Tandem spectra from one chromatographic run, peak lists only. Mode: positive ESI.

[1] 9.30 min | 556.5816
No.,Ion m/z,Intensity %
1,556.5826,100.0

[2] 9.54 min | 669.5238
No.,Ion m/z,Intensity %
1,179.0031,3.0
2,197.0111,4.4
3,339.2276,46.4
4,340.2303,14.6
5,341.2267,3.2
6,415.2297,8.1
7,416.2319,2.5
8,507.4147,38.1
9,508.4198,16.6
10,509.4107,3.8
11,583.4163,5.3
12,584.4205,5.6
13,601.4815,7.2
14,651.5091,3.5
15,653.4881,11.0
16,654.4878,5.9
17,655.4901,4.3
18,669.5250,100.0

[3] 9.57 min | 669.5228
No.,Ion m/z,Intensity %
1,198.9903,2.9
2,210.9887,3.1
3,213.0046,4.9
4,229.0048,2.9
5,283.2629,3.3
6,311.2901,3.1
7,339.2265,45.0
8,340.2314,12.6
9,341.2187,4.1
10,415.2286,3.9
11,507.4142,37.8
12,508.4151,17.6
13,509.4170,6.1
14,583.4130,7.2
15,584.4108,4.4
16,601.4874,4.3
17,602.4898,3.6
18,651.5146,6.0
19,652.5180,3.3
20,653.4896,10.0
21,654.5016,5.0
22,669.5237,100.0

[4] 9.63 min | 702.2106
No.,Ion m/z,Intensity %
1,73.0465,5.2
2,149.0433,12.5
3,167.0538,7.4
4,223.0621,45.7
5,224.0656,4.4
6,225.0404,18.7
7,226.0382,3.8
8,239.0968,4.9
9,266.9992,13.8
10,281.0504,13.0
11,285.0091,18.6
12,286.0084,8.1
13,287.0133,4.3
14,297.0815,15.6
15,299.0584,42.9
16,300.0604,18.1
17,341.0166,10.7
18,342.0168,7.1
19,343.0129,5.1
20,355.0699,100.0
21,356.0699,23.9
22,357.0686,13.3
23,359.0261,26.8
24,360.0267,12.6
25,361.0251,5.4
26,371.1008,26.6
27,372.1002,9.9
28,373.0978,11.4
29,374.0913,4.2
30,429.0899,17.8
31,430.0903,12.8
32,431.0875,9.5
33,445.1211,8.8
34,447.1223,5.0

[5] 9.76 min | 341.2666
No.,Ion m/z,Intensity %
1,203.0517,20.2
2,341.2663,100.0

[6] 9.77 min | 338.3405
No.,Ion m/z,Intensity %
1,102.0882,100.0

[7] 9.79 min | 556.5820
No.,Ion m/z,Intensity %
1,107.9696,1.6
2,556.5825,100.0

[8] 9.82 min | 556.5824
No.,Ion m/z,Intensity %
1,556.4162,2.0
2,556.5817,100.0

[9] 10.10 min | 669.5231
No.,Ion m/z,Intensity %
1,339.2254,36.8
2,340.2315,10.3
3,415.2311,6.0
4,507.4179,33.2
5,508.4145,16.7
6,509.4247,9.7
7,585.4134,4.2
8,651.5118,4.6
9,653.4980,4.5
10,654.4972,5.7
11,669.5248,100.0

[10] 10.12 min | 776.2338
No.,Ion m/z,Intensity %
1,73.0461,4.8
2,149.0446,7.8
3,167.0503,6.0
4,207.0325,4.5
5,223.0625,32.4
6,224.0633,7.3
7,225.0419,7.8
8,239.0925,4.2
9,266.9977,8.0
10,281.0487,15.2
11,282.0462,3.4
12,285.0086,25.3
13,286.0084,7.8
14,297.0827,10.3
15,299.0596,39.0
16,300.0618,7.8
17,301.0579,7.0
18,341.0157,9.8
19,342.0166,6.4
20,355.0694,100.0
21,356.0710,26.5
22,357.0665,14.3
23,359.0272,33.7
24,360.0289,6.3
25,361.0211,7.2
26,371.1023,29.6
27,372.1011,10.2
28,373.0881,7.0
29,415.0420,5.1
30,429.0858,23.1
31,430.0901,8.3
32,431.0888,5.2
33,445.1161,6.5
34,446.1213,5.0

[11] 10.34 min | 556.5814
No.,Ion m/z,Intensity %
1,556.4871,3.1
2,556.5825,100.0

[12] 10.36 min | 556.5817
No.,Ion m/z,Intensity %
1,556.5834,100.0

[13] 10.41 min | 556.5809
No.,Ion m/z,Intensity %
1,556.5839,100.0

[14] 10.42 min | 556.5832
No.,Ion m/z,Intensity %
1,556.5817,100.0

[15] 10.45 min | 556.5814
No.,Ion m/z,Intensity %
1,556.5821,100.0

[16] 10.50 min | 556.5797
No.,Ion m/z,Intensity %
1,168.8922,5.0
2,556.5811,100.0

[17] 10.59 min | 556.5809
No.,Ion m/z,Intensity %
1,556.4885,4.7
2,556.5825,100.0

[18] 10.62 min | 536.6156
No.,Ion m/z,Intensity %
1,282.2767,5.1
2,363.7858,4.4
3,381.7996,6.8
4,426.7975,2.9
5,536.6138,100.0

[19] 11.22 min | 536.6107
No.,Ion m/z,Intensity %
1,318.7892,4.6
2,363.7832,5.8
3,536.6130,100.0

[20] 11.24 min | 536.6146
No.,Ion m/z,Intensity %
1,282.2782,6.3
2,426.7976,6.5
3,536.6143,100.0

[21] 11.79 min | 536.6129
No.,Ion m/z,Intensity %
1,282.2748,9.3
2,381.8022,5.2
3,536.6129,100.0

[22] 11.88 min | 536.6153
No.,Ion m/z,Intensity %
1,282.2794,6.8
2,536.6147,100.0

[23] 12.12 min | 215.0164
No.,Ion m/z,Intensity %
1,62.9297,5.6
2,111.0359,5.9
3,121.9630,4.3
4,129.0464,10.6
5,145.9769,4.0
6,147.0370,3.5
7,148.9758,64.4
8,150.9737,26.3
9,158.9706,26.1
10,160.9694,9.9
11,162.9913,100.0
12,163.9937,9.5
13,164.9898,65.8
14,172.9870,49.4
15,173.9902,4.8
16,174.9852,25.4
17,193.0041,11.8
18,194.9969,3.4
19,202.9951,3.3

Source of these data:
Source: Mus musculus
MS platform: impact
Run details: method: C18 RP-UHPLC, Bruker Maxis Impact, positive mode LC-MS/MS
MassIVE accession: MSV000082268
